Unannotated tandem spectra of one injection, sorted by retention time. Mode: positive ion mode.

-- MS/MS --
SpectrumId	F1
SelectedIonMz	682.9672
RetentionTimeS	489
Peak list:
681.4537, 14.3
679.9605, 19.4
679.4579, 40.1
656.9414, 16.2
656.4435, 19.5
651.3929, 37.8
621.4224, 13.1
593.3475, 23.6
535.3095, 21.0
505.3360, 13.3
477.2656, 35.6
447.2919, 13.6
419.2264, 24.6
389.2533, 28.5
361.1863, 26.9
331.2097, 17.9
233.1792, 30.2
186.1297, 23.7
175.1385, 53.0
157.1289, 23.7
157.1093, 21.3
147.0694, 13.3
131.0760, 13.2
118.0985, 15.7
117.0968, 100.0
108.0925, 16.9
103.0456, 25.5
87.0516, 16.9

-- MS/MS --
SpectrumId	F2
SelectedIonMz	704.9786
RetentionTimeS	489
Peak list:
702.4744, 22.4
701.9692, 46.5
701.4688, 99.7
700.9728, 24.5
695.4276, 31.7
678.4526, 41.2
637.3853, 34.1
580.3423, 20.6
579.3325, 30.4
521.2998, 36.0
463.2479, 23.4
447.2954, 18.0
405.2122, 32.2
389.2490, 34.4
347.1701, 35.9
331.2084, 26.5
313.2009, 35.6
291.2220, 19.5
255.1584, 16.6
242.2861, 15.6
233.1759, 31.8
186.1307, 33.5
175.1378, 85.8
157.1281, 39.5
157.1087, 22.1
117.0967, 100.0
115.0815, 17.8
99.0884, 20.8

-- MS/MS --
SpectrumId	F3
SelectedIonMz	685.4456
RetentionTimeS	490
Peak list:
685.4455, 100.0
656.9500, 1.5
656.4444, 2.0
652.3933, 0.9
651.3977, 2.3
594.3505, 0.9
593.3527, 2.3
563.3752, 0.9
536.3118, 0.9
535.3116, 2.2
477.2679, 2.5
447.2966, 1.6
419.2243, 2.0
389.2535, 1.9
371.2437, 1.6
361.1858, 1.8
313.2031, 1.9
233.1786, 1.5
205.1147, 1.1
186.1296, 1.3
175.1380, 4.3
157.1243, 1.8
157.1133, 1.7
147.0704, 1.2
117.0971, 5.9
103.0460, 2.6
99.0873, 1.0
87.0515, 1.4

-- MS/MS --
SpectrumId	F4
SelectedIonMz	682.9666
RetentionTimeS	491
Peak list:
680.4078, 16.6
679.9622, 31.5
679.4583, 73.4
656.9468, 17.7
656.4495, 25.3
593.3549, 34.1
536.3116, 17.8
535.3143, 31.1
477.2688, 27.3
447.2990, 34.4
419.2338, 48.6
389.2557, 41.3
371.2389, 18.3
361.1891, 28.9
331.2139, 21.5
313.2031, 19.4
255.1592, 16.7
233.1800, 51.7
205.1114, 17.2
186.1299, 19.8
175.1382, 78.1
157.1255, 28.3
157.1133, 27.6
147.0708, 19.9
117.0974, 100.0
115.0819, 26.1
103.0452, 46.0
99.0865, 22.6

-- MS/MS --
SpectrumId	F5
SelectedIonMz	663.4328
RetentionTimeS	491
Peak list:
663.4332, 100.0
661.4573, 2.9
635.4254, 0.9
634.9224, 0.8
634.4261, 2.1
607.3694, 2.0
549.3287, 2.6
505.3371, 1.3
491.2823, 2.2
448.2993, 0.9
447.2955, 1.2
433.2478, 1.5
429.2849, 1.0
389.2532, 1.6
375.2002, 3.0
371.2462, 0.9
331.2133, 1.5
313.2007, 0.9
233.1818, 1.4
186.1301, 1.2
175.1380, 2.7
157.1276, 1.8
117.0975, 4.4
115.0823, 1.8
108.0928, 1.1
103.0473, 2.2
99.0860, 1.2
87.0503, 1.4

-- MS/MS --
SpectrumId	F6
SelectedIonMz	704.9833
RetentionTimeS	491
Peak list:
703.4249, 10.5
702.9772, 11.2
702.4746, 16.1
701.9725, 45.3
701.4698, 100.0
700.9717, 16.9
695.4102, 13.3
637.3768, 15.2
579.3344, 13.4
521.2944, 12.5
463.2495, 10.8
447.3012, 16.2
441.3352, 12.2
389.2490, 12.6
313.2037, 15.8
242.2881, 12.9
233.1823, 21.4
186.1301, 13.5
184.0743, 10.2
175.1394, 35.9
157.1281, 15.7
157.1094, 13.1
131.0754, 20.0
117.0965, 47.1
115.0824, 9.3
108.0912, 11.6
103.0460, 15.2
81.0386, 11.3

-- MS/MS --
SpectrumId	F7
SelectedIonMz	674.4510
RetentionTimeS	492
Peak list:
672.9232, 33.0
672.4155, 34.7
671.9109, 53.4
671.4207, 100.0
670.9246, 53.2
651.3980, 26.8
641.4177, 19.4
635.4153, 21.1
634.9210, 23.0
593.3511, 60.0
535.3175, 40.6
521.3409, 19.4
505.3372, 27.7
477.2677, 40.9
447.2951, 23.4
419.2242, 28.1
405.2404, 20.8
362.1837, 22.3
233.1816, 33.0
205.1105, 24.9
175.1374, 51.3
157.1119, 43.6
147.0710, 20.8
117.0967, 95.1
115.0817, 28.5
103.0458, 30.8
99.0882, 24.0
87.0492, 20.0

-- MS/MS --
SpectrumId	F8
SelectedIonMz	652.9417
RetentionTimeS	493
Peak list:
651.4249, 25.3
651.3780, 27.7
651.3383, 24.8
650.7401, 22.2
650.4174, 52.5
650.0837, 32.2
649.9368, 37.5
649.4262, 67.5
649.3398, 29.3
619.4007, 38.8
607.3635, 79.2
596.4002, 22.2
596.0686, 29.5
550.3309, 24.8
549.3264, 45.1
491.2868, 69.1
433.2402, 80.2
375.2025, 53.0
357.1935, 25.9
233.1767, 34.0
175.1364, 100.0
161.0839, 24.8
157.1273, 27.7
133.0909, 26.9
117.0969, 76.5
115.0817, 57.3
103.0449, 70.7
99.0880, 39.8

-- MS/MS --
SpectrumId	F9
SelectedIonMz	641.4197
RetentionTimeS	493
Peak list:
641.4181, 100.0
639.4089, 1.4
612.9178, 2.7
612.4129, 2.5
605.3951, 1.5
586.3935, 1.7
582.0543, 1.7
581.7109, 2.6
581.3882, 2.8
563.3438, 2.0
505.3063, 2.1
447.2922, 2.1
447.2623, 2.2
390.2595, 1.3
389.2531, 2.5
389.2179, 2.4
331.2154, 3.6
331.1797, 1.7
291.2181, 1.5
233.1768, 3.1
175.1374, 4.5
157.1285, 1.8
137.1134, 1.3
131.0745, 3.1
117.0964, 5.9
117.0595, 2.4
99.0862, 2.6
87.0518, 2.7

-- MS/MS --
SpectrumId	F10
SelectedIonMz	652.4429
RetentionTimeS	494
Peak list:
650.7464, 14.3
650.4149, 40.6
650.0777, 32.6
649.9299, 33.3
649.4158, 58.2
648.9088, 35.0
607.3658, 33.6
596.0609, 23.9
549.3204, 25.6
491.2817, 19.3
477.2949, 23.5
447.2988, 14.0
434.2469, 22.7
433.2421, 38.6
389.2605, 20.5
317.1618, 15.5
313.2055, 13.6
233.1785, 22.9
175.1377, 45.6
161.0883, 17.2
157.1257, 21.8
117.0972, 100.0
103.0447, 15.7
81.0390, 16.7
79.0718, 17.9

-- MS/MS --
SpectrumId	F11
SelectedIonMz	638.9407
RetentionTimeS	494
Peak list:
636.4103, 28.1
636.0574, 26.1
635.7350, 37.6
635.4119, 49.3
621.3924, 26.7
612.9199, 50.0
612.4166, 68.3
605.9002, 20.2
581.7258, 24.8
581.3785, 44.1
563.3461, 28.7
447.2646, 36.5
389.2527, 38.9
389.2157, 35.0
331.2101, 26.7
314.2080, 18.7
313.2058, 25.0
273.1726, 17.2
233.1777, 48.5
186.1261, 19.1
175.1396, 86.7
175.1073, 17.4
157.1088, 23.5
131.0787, 33.5
117.0974, 100.0
117.0622, 19.6
115.0813, 20.2
103.0481, 18.5

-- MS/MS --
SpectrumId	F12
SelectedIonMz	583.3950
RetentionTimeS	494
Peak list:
583.3931, 100.0
581.3663, 4.4
580.3701, 6.0
580.0341, 2.6
571.3543, 3.0
563.3719, 3.6
542.3346, 2.7
539.3018, 3.1
513.3176, 2.9
505.3372, 8.6
455.2845, 3.9
447.2938, 10.7
429.2818, 4.0
389.2541, 8.1
371.2419, 3.0
332.2150, 3.8
313.2063, 3.5
255.1605, 3.1
175.1395, 7.2
157.1272, 3.7
117.0986, 13.8
89.0653, 2.8

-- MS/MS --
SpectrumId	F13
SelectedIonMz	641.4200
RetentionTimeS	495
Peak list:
641.4195, 100.0
621.3919, 1.3
613.4194, 1.5
612.9204, 2.6
612.4149, 5.6
581.7161, 1.2
581.3736, 1.0
563.3803, 1.1
563.3354, 1.3
505.3201, 1.9
448.2704, 1.1
447.2980, 1.4
447.2599, 2.1
389.2489, 1.8
389.2164, 2.7
371.2104, 1.5
331.1733, 1.2
313.2006, 1.3
255.1623, 1.0
233.1790, 1.9
186.1292, 1.0
175.1397, 2.7
157.1078, 1.2
131.0775, 1.2
117.0968, 4.3
117.0624, 1.6
99.0874, 1.6
89.0676, 1.0

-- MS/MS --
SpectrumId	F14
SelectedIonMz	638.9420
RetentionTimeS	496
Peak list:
637.4320, 25.4
636.4164, 20.0
636.0718, 41.6
635.9306, 24.5
635.7339, 33.9
635.4274, 54.1
621.3850, 31.3
613.4198, 31.5
612.9196, 64.9
612.4167, 76.7
605.3996, 20.9
563.3439, 38.6
505.3130, 44.7
447.2617, 44.9
389.2538, 49.9
389.2206, 47.5
331.2148, 25.7
255.1627, 24.0
233.1777, 53.9
186.1247, 22.3
175.1391, 100.0
157.1260, 50.8
118.1000, 19.8
117.0982, 89.2
117.0598, 33.6
108.0917, 24.5
99.0865, 30.2
87.0508, 20.5

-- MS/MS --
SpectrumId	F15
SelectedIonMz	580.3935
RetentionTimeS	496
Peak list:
563.3672, 43.5
539.3011, 53.9
525.2830, 24.2
505.3342, 50.1
481.2642, 43.8
447.2937, 76.7
426.2563, 33.4
389.2521, 100.0
331.2125, 51.3
313.2014, 44.9
255.1657, 22.8
233.1799, 63.1
186.1318, 34.0
175.1366, 23.6
157.1276, 28.8
131.0746, 23.3
117.0961, 95.1
115.0812, 28.8
108.0945, 25.4
99.0876, 32.9
81.0396, 29.7

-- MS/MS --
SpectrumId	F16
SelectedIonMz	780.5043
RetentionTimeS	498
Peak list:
780.5051, 100.0
778.8720, 2.3
725.4406, 2.3
668.3929, 1.6
667.3958, 2.6
609.3441, 2.1
563.3795, 1.6
551.3091, 2.6
505.3367, 2.3
447.2946, 3.2
389.2516, 3.6
377.1766, 1.7
371.2455, 2.1
331.2140, 1.4
319.1414, 1.7
313.2008, 2.3
233.1793, 5.5
215.1503, 2.4
186.1280, 4.6
180.0934, 2.4
175.1382, 7.0
157.1267, 3.7
157.1098, 4.7
117.0970, 8.5
115.0814, 1.9
103.0447, 1.9
99.0868, 2.7
87.0513, 2.1

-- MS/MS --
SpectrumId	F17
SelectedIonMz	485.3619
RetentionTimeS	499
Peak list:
485.3618, 100.0
483.3804, 10.2

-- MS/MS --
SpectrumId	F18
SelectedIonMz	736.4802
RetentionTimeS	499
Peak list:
736.4783, 100.0
695.4243, 2.1
637.3775, 2.2
579.3350, 1.8
563.3793, 1.1
521.2946, 1.2
505.3344, 1.7
463.2560, 1.8
447.2902, 2.1
405.2089, 2.2
389.2516, 2.7
371.2422, 1.4
347.1731, 1.1
331.2101, 1.3
313.2021, 1.5
291.2189, 1.2
233.1779, 2.5
215.1500, 1.2
186.1274, 2.6
175.1375, 5.0
157.1260, 1.9
157.1093, 2.2
131.0750, 1.4
117.0969, 6.3
115.0828, 1.6
108.0917, 1.2
103.0456, 2.3
99.0875, 2.2

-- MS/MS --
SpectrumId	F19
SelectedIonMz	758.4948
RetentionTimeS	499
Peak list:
758.4920, 100.0
740.4501, 1.1
739.4468, 3.2
729.9868, 1.1
681.4064, 3.1
623.3658, 3.1
565.3212, 2.6
507.2790, 1.8
505.3355, 1.6
487.3325, 1.2
449.2404, 1.6
447.2981, 2.7
391.1931, 2.2
389.2505, 3.5
333.1545, 1.6
331.2128, 1.4
313.2019, 1.8
291.2233, 2.0
233.1786, 2.5
186.1288, 2.5
175.1380, 4.7
158.0799, 1.6
157.1091, 2.8
117.0968, 8.7
108.0915, 1.1
103.0447, 1.5
101.1040, 1.3
99.0863, 1.6

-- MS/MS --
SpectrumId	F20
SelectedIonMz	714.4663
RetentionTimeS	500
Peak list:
714.4658, 100.0
710.4299, 1.1
709.4339, 2.5
685.4655, 1.7
651.3941, 1.9
593.3513, 1.7
535.3099, 1.3
505.3360, 1.9
477.2718, 1.3
447.2987, 1.9
419.2257, 1.9
389.2550, 2.0
371.2431, 1.5
361.1848, 2.3
331.2132, 1.5
313.2026, 1.2
255.1589, 0.9
233.1799, 2.0
186.1288, 1.8
175.1372, 4.5
157.1256, 1.3
157.1115, 1.1
131.0757, 1.1
117.0974, 5.7
115.0807, 1.2
103.0452, 1.8
99.0872, 2.3
87.0506, 1.3

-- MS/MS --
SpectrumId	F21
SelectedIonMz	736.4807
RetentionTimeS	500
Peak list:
736.4779, 100.0
707.4696, 1.5
695.4162, 2.6
637.3750, 3.1
579.3380, 2.3
521.2927, 2.7
505.3375, 1.5
463.2562, 1.6
447.3007, 2.2
405.2102, 1.4
389.2531, 3.0
371.2468, 1.2
347.1707, 1.3
331.2114, 1.4
313.2034, 2.3
291.2215, 1.1
233.1783, 2.1
186.1276, 3.5
175.1381, 5.4
163.1008, 1.4
157.1257, 1.4
157.1081, 2.1
131.0768, 1.4
117.0972, 8.2
115.0816, 1.5
103.0448, 1.9
99.0883, 2.6
87.0516, 1.4

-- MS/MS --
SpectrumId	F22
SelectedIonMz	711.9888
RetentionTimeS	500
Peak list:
710.4476, 20.7
709.4346, 40.3
708.9690, 20.6
708.4677, 36.0
685.9583, 21.5
685.4635, 18.3
651.3948, 31.7
593.3470, 27.8
535.3066, 24.1
505.3381, 28.8
477.2696, 26.3
447.2975, 24.0
419.2252, 33.5
389.2522, 28.4
361.1856, 19.7
331.2130, 20.8
313.2000, 16.9
233.1799, 27.6
215.1512, 16.1
205.1119, 23.2
186.1298, 45.0
175.1388, 65.4
157.1255, 20.9
157.1098, 20.4
117.0970, 100.0
115.0825, 25.7
103.0459, 31.2
99.0866, 30.6

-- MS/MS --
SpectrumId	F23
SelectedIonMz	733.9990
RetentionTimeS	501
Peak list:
730.9928, 45.6
730.4920, 100.0
729.9917, 18.2
707.9735, 24.0
695.4154, 26.5
638.3798, 18.6
637.3804, 25.8
579.3342, 22.2
563.3734, 20.8
521.2949, 19.3
505.3382, 18.3
463.2533, 22.4
447.2903, 28.8
405.2142, 25.8
389.2551, 40.1
331.2065, 20.8
313.2023, 29.2
233.1793, 41.7
215.1540, 21.1
186.1296, 53.1
175.1382, 62.7
157.1288, 28.8
157.1090, 25.8
117.0975, 77.2
115.0820, 23.9
103.0442, 23.1
99.0871, 26.0
87.0511, 19.2

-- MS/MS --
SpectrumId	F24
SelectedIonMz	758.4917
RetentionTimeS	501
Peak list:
758.4926, 100.0
740.4473, 1.9
739.4464, 2.2
729.4944, 2.5
725.9688, 1.6
681.4064, 3.8
623.3547, 2.0
565.3225, 3.0
507.2767, 2.4
505.3340, 2.5
447.2979, 3.8
391.1947, 2.7
389.2531, 2.9
371.2452, 1.9
331.2090, 1.6
313.2023, 1.5
255.1648, 1.8
233.1786, 4.2
186.1290, 3.0
175.1386, 6.1
157.1289, 4.8
157.1077, 5.1
133.0916, 1.8
131.0767, 1.9
117.0971, 9.3
115.0816, 2.5
99.0857, 1.6
87.0520, 1.9

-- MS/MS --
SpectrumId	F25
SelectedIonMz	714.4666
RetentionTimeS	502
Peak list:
714.4647, 100.0
709.4350, 2.5
651.3938, 2.5
593.3512, 2.0
563.3729, 1.1
535.3120, 2.3
505.3338, 1.3
477.2685, 2.7
447.2929, 2.5
419.2259, 2.4
389.2532, 2.9
371.2451, 1.2
361.1839, 1.3
331.2107, 1.2
313.2047, 1.7
306.2813, 1.3
255.1590, 1.1
233.1802, 2.9
205.1110, 1.6
186.1283, 2.1
175.1367, 3.7
157.1286, 1.5
157.1092, 1.4
131.0776, 1.2
117.0963, 4.5
115.0826, 1.8
103.0456, 2.1
99.0857, 2.0

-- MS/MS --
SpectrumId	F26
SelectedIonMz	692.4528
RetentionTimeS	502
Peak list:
692.4514, 100.0
665.4120, 2.7
663.4439, 1.4
630.4190, 0.8
607.3732, 2.4
549.3239, 1.8
505.3388, 1.4
491.2827, 2.0
448.2925, 0.9
447.2943, 2.4
433.2444, 2.7
389.2531, 2.1
375.2032, 1.8
371.2404, 1.0
331.2112, 1.0
313.1996, 2.2
291.2161, 1.3
233.1788, 2.1
186.1299, 2.4
175.1373, 3.1
157.1277, 1.5
157.1084, 1.6
131.0737, 0.9
117.0973, 5.3
115.0821, 1.9
103.0449, 1.4
99.0868, 1.6
87.0511, 0.9

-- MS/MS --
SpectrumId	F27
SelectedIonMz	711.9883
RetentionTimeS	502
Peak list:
710.4532, 24.6
709.4517, 71.5
709.1271, 57.9
708.9811, 36.3
708.7942, 36.9
708.4757, 70.3
707.9780, 20.7
651.3926, 36.6
593.3558, 43.5
535.3080, 34.2
505.3433, 24.2
477.2672, 39.2
447.2938, 39.7
419.2279, 29.6
389.2557, 33.8
361.1848, 20.2
313.2022, 30.9
233.1769, 46.3
175.1381, 100.0
172.0925, 21.1
157.1283, 39.7
157.1088, 41.2
147.0713, 36.1
117.0965, 96.9
115.0812, 23.4
103.0445, 40.9
99.0877, 44.4
87.0516, 28.2

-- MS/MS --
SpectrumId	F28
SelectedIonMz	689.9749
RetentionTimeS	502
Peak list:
686.4482, 26.2
666.4076, 19.7
665.4140, 21.6
663.9555, 20.2
663.4507, 47.8
630.4220, 21.3
608.3663, 23.4
607.3672, 60.3
549.3226, 27.0
505.3368, 23.6
491.2851, 28.1
447.2928, 31.8
433.2430, 47.2
375.2020, 29.1
371.2474, 22.4
331.2123, 30.8
313.2019, 23.0
233.1769, 41.8
186.1285, 20.1
179.1037, 30.2
175.1389, 84.7
157.1255, 35.5
157.1085, 32.0
117.0962, 100.0
115.0813, 35.1
108.0925, 25.6
103.0453, 36.0
99.0878, 24.8

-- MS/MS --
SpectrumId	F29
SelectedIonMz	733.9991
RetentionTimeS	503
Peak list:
731.4896, 13.6
730.9929, 45.5
730.4926, 100.0
729.9928, 26.1
707.4700, 9.6
695.4185, 11.1
637.3791, 10.0
579.3376, 7.1
521.2978, 7.9
447.2948, 17.0
405.2150, 7.0
389.2596, 8.4
347.1734, 10.1
313.2040, 8.5
249.1332, 7.5
233.1783, 14.2
186.1292, 6.9
177.1217, 8.1
175.1376, 27.1
157.1111, 11.1
133.0905, 7.8
131.0772, 10.5
117.0964, 28.3
115.0820, 6.9
108.0915, 8.1
103.0452, 9.8
99.0868, 11.0
87.0495, 9.3

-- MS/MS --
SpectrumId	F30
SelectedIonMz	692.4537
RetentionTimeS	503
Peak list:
692.4534, 100.0
690.4457, 1.0
665.4055, 2.9
663.9553, 1.4
663.4522, 2.2
607.3663, 2.7
550.3388, 1.0
549.3226, 2.5
505.3427, 1.4
491.2850, 2.1
447.2963, 2.0
433.2452, 2.0
389.2541, 2.7
375.2012, 1.5
371.2451, 1.1
331.2119, 1.4
317.1600, 1.4
313.2041, 2.0
233.1790, 2.8
186.1295, 2.0
175.1373, 3.8
161.0878, 1.0
157.1266, 1.8
157.1103, 1.2
117.0968, 4.3
115.0817, 1.4
103.0447, 2.3
99.0876, 2.2

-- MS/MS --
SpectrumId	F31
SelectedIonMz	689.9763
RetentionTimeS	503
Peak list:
686.9503, 13.9
686.4604, 37.1
665.4127, 33.4
663.9507, 19.4
663.4495, 17.6
608.3737, 14.9
607.3640, 30.2
563.3759, 16.0
549.3211, 18.9
505.3313, 21.3
491.2799, 22.5
447.3018, 24.0
433.2442, 28.8
389.2512, 31.6
375.1978, 30.8
331.2096, 27.9
233.1790, 29.4
219.1322, 19.2
186.1275, 16.3
175.1364, 57.7
161.0849, 15.4
157.1248, 21.9
157.1082, 27.1
117.0974, 100.0
115.0816, 23.1
103.0467, 41.1
99.0878, 27.5
87.0504, 18.5

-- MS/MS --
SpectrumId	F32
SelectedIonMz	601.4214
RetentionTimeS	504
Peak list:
599.6865, 14.4
599.4250, 18.2
599.3787, 20.2
598.6932, 17.1
597.3473, 23.3
563.3787, 30.1
542.3451, 14.0
506.3350, 14.2
505.3394, 38.0
484.2981, 21.0
481.2640, 18.3
455.2770, 13.5
448.2992, 26.0
447.2960, 57.1
389.2547, 69.2
371.2453, 21.3
368.2138, 13.5
331.2113, 23.8
313.1999, 29.0
233.1801, 37.4
177.1170, 19.8
175.1370, 38.6
157.1288, 21.6
133.0939, 17.7
117.0976, 100.0
99.0871, 16.8
89.0685, 20.9
87.0490, 14.3

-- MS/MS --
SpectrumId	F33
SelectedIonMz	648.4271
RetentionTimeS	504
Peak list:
648.4279, 100.0
646.4325, 6.5
646.0887, 15.9
645.7533, 25.3
645.4601, 15.7
645.4127, 22.0
645.0956, 4.7
630.7380, 6.2
613.9272, 4.5
613.4168, 12.5
612.9220, 22.7
612.4177, 31.6
587.0605, 5.8
586.7250, 6.3
586.3918, 8.0
505.3368, 5.5
491.3141, 3.7
461.2858, 3.5
447.2993, 4.7
403.2260, 4.0
371.2415, 3.8
313.2013, 4.6
233.1826, 3.9
175.1391, 8.1
157.1058, 4.7
131.0756, 11.9
117.0984, 10.1
115.0829, 3.9

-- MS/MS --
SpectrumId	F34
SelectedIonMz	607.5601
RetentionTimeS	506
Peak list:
606.0529, 51.5
505.3348, 12.4
487.3239, 9.8
447.2961, 23.5
389.2584, 19.9
370.3583, 26.1
369.3570, 100.0
331.2170, 13.8
313.2043, 15.6
285.2594, 13.8
273.2621, 10.5
257.2325, 15.3
243.2194, 10.7
233.1798, 12.8
215.1830, 11.7
205.2006, 10.5
203.1871, 10.2
189.1685, 17.1
175.1388, 24.0
163.1539, 13.0
151.1526, 9.6
149.1384, 17.3
147.1223, 9.8
137.1391, 9.7
123.1234, 17.3
121.1069, 10.3
117.0975, 25.2
115.0829, 13.1

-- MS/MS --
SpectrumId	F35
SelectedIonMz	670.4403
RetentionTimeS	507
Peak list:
670.4399, 100.0
668.0626, 1.3
641.9379, 3.9
641.4383, 3.1
621.3850, 2.8
610.0760, 1.2
564.3438, 1.0
563.3518, 2.7
506.3087, 1.0
505.2996, 3.1
447.2927, 1.9
447.2572, 2.6
389.2502, 1.9
389.2174, 2.8
331.2062, 0.9
313.1985, 2.4
313.1639, 1.2
233.1768, 1.3
186.1256, 2.3
175.1385, 5.5
175.1023, 0.9
157.1256, 1.0
157.1079, 1.4
117.0965, 6.8
117.0604, 2.7
115.0836, 1.1
99.0859, 1.2
89.0665, 1.0

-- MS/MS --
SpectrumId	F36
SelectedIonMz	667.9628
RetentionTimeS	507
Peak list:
666.4360, 11.1
665.7684, 44.7
665.4352, 60.2
665.0984, 100.0
664.9526, 12.0
664.7632, 80.9
664.4499, 20.0
641.9429, 29.0
641.4395, 28.9
621.3829, 21.1
564.3473, 13.2
563.3625, 11.6
505.3327, 15.4
505.2986, 21.8
447.2638, 19.3
389.2181, 23.2
371.2391, 12.6
331.2106, 11.4
313.2019, 15.8
233.1806, 28.5
186.1131, 9.8
175.1370, 34.9
157.1277, 13.3
157.1091, 11.1
117.0977, 56.6
117.0636, 23.0
99.0878, 16.7
87.0525, 11.7

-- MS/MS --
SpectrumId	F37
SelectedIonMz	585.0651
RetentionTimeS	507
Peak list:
583.3936, 55.3
582.3862, 31.2
582.0248, 21.9
553.3159, 29.6
549.3434, 31.2
520.8203, 17.9
520.3253, 22.4
506.3378, 18.2
505.3334, 72.8
495.2771, 22.3
463.2915, 18.2
447.2922, 35.9
437.2357, 53.7
433.7638, 19.5
429.2856, 19.3
389.2506, 66.1
375.2221, 29.0
331.2067, 34.3
313.2022, 27.7
233.1756, 23.7
175.1377, 67.1
166.0936, 19.9
133.0930, 65.9
117.0960, 100.0
99.0870, 34.5
81.0775, 25.7
81.0386, 20.4

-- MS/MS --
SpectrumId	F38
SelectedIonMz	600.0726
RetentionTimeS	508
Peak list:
598.3464, 26.5
597.3419, 55.0
563.3793, 35.3
561.3616, 21.6
539.3008, 43.4
513.3121, 22.8
505.3387, 55.2
455.2750, 38.6
448.2838, 22.0
447.2935, 100.0
397.2259, 49.5
389.2499, 87.7
371.2416, 51.4
339.1979, 33.4
331.2083, 38.2
314.2054, 22.3
313.2005, 51.7
255.1621, 27.0
177.1198, 42.9
175.1385, 52.4
157.1266, 23.5
144.0840, 30.6
133.0922, 25.8
117.0973, 92.7
115.0805, 52.4
99.0858, 32.0
87.0501, 26.8
81.0391, 35.1

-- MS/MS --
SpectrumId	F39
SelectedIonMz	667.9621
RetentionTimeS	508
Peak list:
665.7706, 35.4
665.4366, 82.0
665.1007, 100.0
664.9523, 16.8
664.7662, 85.7
664.4506, 34.6
641.9412, 16.0
641.4368, 33.7
621.3775, 10.4
610.0798, 9.0
563.3400, 16.4
505.3040, 11.3
447.2671, 20.0
389.2558, 18.9
389.2163, 27.4
331.2148, 9.5
331.1776, 9.5
313.2022, 14.2
291.1832, 8.7
233.1779, 19.9
175.1378, 36.7
157.1284, 9.3
157.1084, 9.9
117.0980, 18.9
117.0615, 25.0
115.0799, 8.8
99.0870, 19.0
87.0518, 10.3

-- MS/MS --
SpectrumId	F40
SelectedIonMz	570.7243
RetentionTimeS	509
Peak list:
567.3642, 69.4
563.3712, 40.1
509.2988, 22.4
505.3351, 37.3
503.3197, 21.7
487.3159, 20.9
451.2509, 20.5
447.2915, 70.7
440.2711, 24.1
429.2869, 26.4
407.1898, 24.0
393.2133, 52.8
389.2538, 100.0
382.2345, 20.3
371.2435, 31.6
351.2282, 21.9
332.2199, 22.1
331.2124, 32.9
322.8737, 23.4
313.2027, 39.2
233.1783, 30.4
175.1362, 42.8
133.0913, 50.9
117.0973, 88.4
115.0797, 20.0
99.0844, 21.7
89.0672, 30.0

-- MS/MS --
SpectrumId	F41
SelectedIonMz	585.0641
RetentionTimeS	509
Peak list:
583.3984, 51.5
582.3589, 67.3
563.3792, 64.2
553.3204, 54.9
506.3386, 31.5
505.3340, 42.8
495.2812, 31.2
491.3043, 46.2
462.2797, 40.2
448.2984, 36.1
447.2939, 88.1
437.2381, 44.8
429.2881, 33.5
389.2535, 100.0
371.2440, 43.4
331.2132, 47.4
313.1985, 67.3
233.1780, 41.6
175.1376, 58.9
166.0966, 37.9
157.1291, 29.8
157.1088, 33.0
144.0822, 43.1
133.0912, 29.8
131.0760, 34.4
117.0974, 97.1
89.0686, 48.9
87.0516, 48.3

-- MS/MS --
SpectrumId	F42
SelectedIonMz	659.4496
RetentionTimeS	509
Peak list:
657.4323, 49.2
656.4302, 59.0
656.0886, 34.2
621.3817, 34.6
607.4026, 30.5
564.3500, 23.5
563.3383, 25.0
506.3007, 20.2
505.3070, 31.1
447.2678, 47.3
405.2505, 19.0
389.2502, 36.8
389.2177, 39.9
331.2079, 23.7
331.1738, 23.5
233.1798, 32.9
186.1287, 26.4
177.1168, 41.0
175.1395, 100.0
175.1014, 21.3
157.1101, 30.5
133.0915, 33.6
117.0978, 86.5
117.0610, 54.9
115.0827, 52.1
99.0868, 20.9
87.0521, 23.7
81.0394, 19.2

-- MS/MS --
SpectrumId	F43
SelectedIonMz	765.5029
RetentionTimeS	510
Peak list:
765.4991, 100.0
754.4645, 1.6
753.4649, 3.6
695.4219, 2.5
637.3768, 2.1
579.3308, 2.8
563.3784, 2.0
521.2935, 2.6
505.3358, 2.1
463.2546, 2.3
447.2963, 4.4
405.2185, 1.8
389.2530, 4.2
347.1707, 2.0
331.2112, 1.9
313.2015, 2.5
255.1614, 1.7
233.1792, 4.0
186.1303, 2.5
175.1376, 6.3
157.1270, 2.7
157.1100, 3.4
117.0975, 8.2
115.0820, 3.0
108.0941, 2.5
103.0453, 2.7
99.0868, 3.2
87.0508, 2.5

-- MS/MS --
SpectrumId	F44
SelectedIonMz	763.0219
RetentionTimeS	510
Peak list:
759.5043, 38.0
754.4725, 18.3
753.4583, 37.4
695.4173, 28.4
637.3843, 22.9
579.3345, 22.0
521.2987, 20.5
505.3323, 32.6
463.2549, 19.8
447.2967, 23.3
405.2079, 14.1
389.2527, 24.4
347.1741, 15.2
331.2117, 14.1
313.2023, 29.0
291.2194, 15.2
233.1798, 47.3
215.1492, 21.9
186.1275, 38.5
175.1367, 77.7
157.1273, 29.8
157.1108, 31.6
117.0968, 100.0
115.0809, 25.3
108.0920, 18.4
103.0459, 17.9
99.0869, 32.0
87.0511, 18.2

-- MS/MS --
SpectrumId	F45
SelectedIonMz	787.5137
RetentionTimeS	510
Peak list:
787.5146, 100.0
739.4468, 2.8
682.4071, 1.7
681.4054, 3.5
623.3591, 3.2
565.3204, 2.1
507.2779, 1.8
505.3373, 1.7
449.2395, 1.8
447.2947, 3.6
391.1962, 1.9
389.2547, 3.4
333.1569, 1.9
331.2142, 2.2
313.2003, 2.4
291.2190, 2.2
233.1800, 3.7
215.1495, 2.3
186.1303, 4.9
175.1382, 6.0
158.0808, 2.1
157.1268, 2.4
157.1086, 3.5
117.0969, 9.5
115.0813, 2.1
103.0445, 2.2
99.0872, 2.9
81.0386, 1.9

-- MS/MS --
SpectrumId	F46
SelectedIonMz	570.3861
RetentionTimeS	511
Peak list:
568.3704, 53.6
568.3409, 39.5
567.8564, 32.5
567.7098, 30.4
567.3529, 97.2
567.0347, 31.2
556.3530, 30.8
527.3343, 32.5
509.2979, 51.6
506.3434, 33.9
505.3375, 41.2
451.2559, 40.5
447.2952, 100.0
440.2843, 31.5
393.2077, 49.5
390.2608, 29.4
389.2543, 83.1
371.2447, 28.4
331.2144, 65.7
313.1933, 53.3
233.1776, 27.7
175.1399, 58.8
157.1270, 34.9
133.0916, 31.5
117.0973, 88.9
115.0807, 31.8
99.0858, 42.6
59.0564, 29.4

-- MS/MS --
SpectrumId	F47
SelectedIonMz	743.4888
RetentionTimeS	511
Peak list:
743.4866, 100.0
709.4329, 2.5
651.3978, 3.5
594.3578, 1.6
593.3508, 2.6
563.3765, 1.2
535.3116, 3.0
505.3358, 1.8
477.2691, 1.8
447.2926, 2.5
419.2276, 2.6
389.2528, 3.9
331.2113, 1.8
313.2002, 1.8
255.1648, 1.3
233.1786, 3.5
215.1515, 1.8
205.1106, 1.9
186.1301, 3.3
175.1392, 5.5
157.1269, 2.3
157.1098, 2.7
117.0976, 8.6
115.0821, 2.2
108.0931, 1.3
103.0449, 2.5
99.0861, 2.2
87.0520, 1.2

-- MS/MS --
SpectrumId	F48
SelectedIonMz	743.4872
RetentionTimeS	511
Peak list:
743.4867, 100.0
709.4344, 3.4
651.3920, 2.7
594.3522, 1.3
593.3493, 2.2
563.3803, 1.5
535.3116, 2.5
505.3372, 2.4
477.2674, 2.5
447.2922, 3.3
419.2303, 1.9
389.2509, 3.8
371.2408, 1.3
361.1858, 2.1
331.2110, 2.0
313.2016, 2.7
233.1776, 3.0
186.1294, 2.2
175.1371, 6.9
157.1270, 2.8
157.1087, 2.5
147.0702, 1.7
117.0973, 6.6
115.0804, 2.2
108.0939, 1.4
103.0451, 2.9
99.0875, 2.5
87.0521, 1.5

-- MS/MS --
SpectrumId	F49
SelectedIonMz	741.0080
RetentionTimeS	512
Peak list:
737.9941, 18.8
737.4898, 36.3
709.4364, 32.9
651.3906, 17.5
593.3534, 26.0
535.3149, 26.7
505.3373, 23.6
477.2675, 31.3
447.2921, 38.0
438.2922, 16.7
419.2273, 35.9
389.2534, 36.6
361.1841, 20.3
331.2120, 17.9
313.2011, 22.8
291.2222, 14.5
233.1799, 47.7
205.1114, 16.3
186.1299, 23.6
175.1385, 66.9
157.1263, 28.0
157.1092, 33.9
117.0966, 100.0
115.0822, 24.6
108.0917, 17.6
103.0446, 25.5
99.0884, 32.1
87.0506, 18.9

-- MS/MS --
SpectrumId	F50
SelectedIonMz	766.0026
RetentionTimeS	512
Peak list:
766.0013, 100.0
764.1915, 1.8
754.4678, 1.9
753.4579, 3.5
736.4886, 1.8
696.4282, 1.8
695.4196, 4.6
637.3856, 3.1
579.3328, 2.6
563.3712, 2.4
521.2903, 3.1
505.3371, 3.5
463.2523, 2.3
447.2947, 5.7
405.2126, 2.4
390.2562, 1.6
389.2536, 4.1
347.1698, 2.9
331.2119, 2.1
313.2010, 3.7
233.1782, 3.9
186.1294, 2.8
175.1382, 8.2
157.1252, 3.6
117.0967, 6.7
103.0448, 1.9
99.0867, 3.7
87.0515, 1.8

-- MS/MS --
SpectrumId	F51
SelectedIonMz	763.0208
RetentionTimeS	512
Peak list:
760.0112, 49.1
759.5145, 100.0
759.0128, 30.4
754.4672, 14.4
753.4678, 20.2
695.4139, 15.3
637.3809, 22.8
621.4196, 12.2
579.3391, 16.9
521.2952, 25.1
505.3343, 16.7
463.2486, 21.2
447.2935, 33.0
405.2095, 15.0
389.2541, 26.0
347.1704, 16.6
331.2123, 20.6
313.2008, 14.7
291.2167, 13.1
255.1596, 12.4
233.1792, 37.8
186.1297, 33.1
175.1382, 51.7
157.1254, 25.5
157.1110, 24.2
117.0971, 65.1
115.0824, 18.7
103.0452, 21.3

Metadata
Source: Mus musculus
Mass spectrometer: impact
Study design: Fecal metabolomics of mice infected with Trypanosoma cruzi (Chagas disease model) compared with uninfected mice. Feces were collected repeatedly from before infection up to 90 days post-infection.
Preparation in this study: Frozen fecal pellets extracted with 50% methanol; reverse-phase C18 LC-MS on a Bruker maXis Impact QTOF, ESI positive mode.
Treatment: Trypanosoma cruzi infection (CL+Luc)
Latitude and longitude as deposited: 32.84 N, 117.26 W
Extract: 50% methanol
Method: LC-MS C18 positive ESI, maXis Impact
Infection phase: post
Material: feces
Health: Chagas disease (infected)
Time: day 7 post-infection
